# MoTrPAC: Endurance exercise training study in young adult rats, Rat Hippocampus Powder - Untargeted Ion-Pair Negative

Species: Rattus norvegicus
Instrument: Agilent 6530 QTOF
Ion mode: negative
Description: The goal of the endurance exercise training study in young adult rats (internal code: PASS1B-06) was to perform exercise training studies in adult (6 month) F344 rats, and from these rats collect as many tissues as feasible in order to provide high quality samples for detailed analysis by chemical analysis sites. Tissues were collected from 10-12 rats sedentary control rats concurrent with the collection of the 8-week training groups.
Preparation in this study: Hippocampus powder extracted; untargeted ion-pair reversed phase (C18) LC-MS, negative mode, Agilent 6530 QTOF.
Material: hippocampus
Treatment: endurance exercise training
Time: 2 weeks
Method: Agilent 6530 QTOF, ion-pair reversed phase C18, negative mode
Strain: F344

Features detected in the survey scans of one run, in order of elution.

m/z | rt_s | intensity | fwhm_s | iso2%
237.008 | 631 | 1.5e3 | 5 | -
671.207 | 631 | 1.4e3 | 7 | -
1194.147 | 631 | 1.4e3 | 7 | -
969.104 | 632 | 4.5e3 | 5 | -
709.089 | 632 | 2.8e3 | 6 | -
695.282 | 632 | 2.2e3 | 6 | -
506.025 | 632 | 1.6e3 | 4 | -
1172.158 | 632 | 1.1e3 | 4 | -
588.031 | 632 | 1.0e3 | 4 | -
61.989 | 633 | 4.6e3 | 8 | -
991.084 | 633 | 4.3e3 | 4 | -
830.191 | 633 | 3.4e3 | 5 | -
854.124 | 633 | 3.2e3 | 8 | -
937.148 | 633 | 2.7e3 | 5 | -
892.121 | 633 | 2.3e3 | 7 | -
569.026 | 633 | 2.2e3 | 8 | -
874.152 | 633 | 1.8e3 | 7 | -
515.092 | 633 | 1.8e3 | 6 | -
191.020 | 633 | 1.8e3 | 8 | -
876.111 | 633 | 1.7e3 | 6 | -
898.099 | 633 | 1.6e3 | 7 | -
877.264 | 633 | 1.2e3 | 5 | -
1035.031 | 633 | 1.2e3 | 5 | -
959.129 | 633 | 1.2e3 | 4 | -
738.983 | 633 | 1.0e3 | 6 | -
795.261 | 634 | 3.8e3 | 6 | -
798.236 | 634 | 2.1e3 | 6 | -
1081.379 | 634 | 2.1e3 | 5 | -
654.005 | 634 | 1.6e3 | 9 | -
883.213 | 634 | 1.3e3 | 4 | -
880.238 | 634 | 1.1e3 | 5 | -
673.144 | 634 | 1.0e3 | 6 | -
509.141 | 635 | 3.3e3 | 7 | -
591.143 | 635 | 1.8e3 | 7 | -
600.066 | 635 | 1.6e3 | 8 | -
914.106 | 635 | 1.4e3 | 5 | -
594.119 | 635 | 1.1e3 | 6 | -
347.150 | 635 | 1.1e3 | 10 | -
685.049 | 635 | 1.1e3 | 8 | -
972.239 | 636 | 1.2e3 | 6 | -
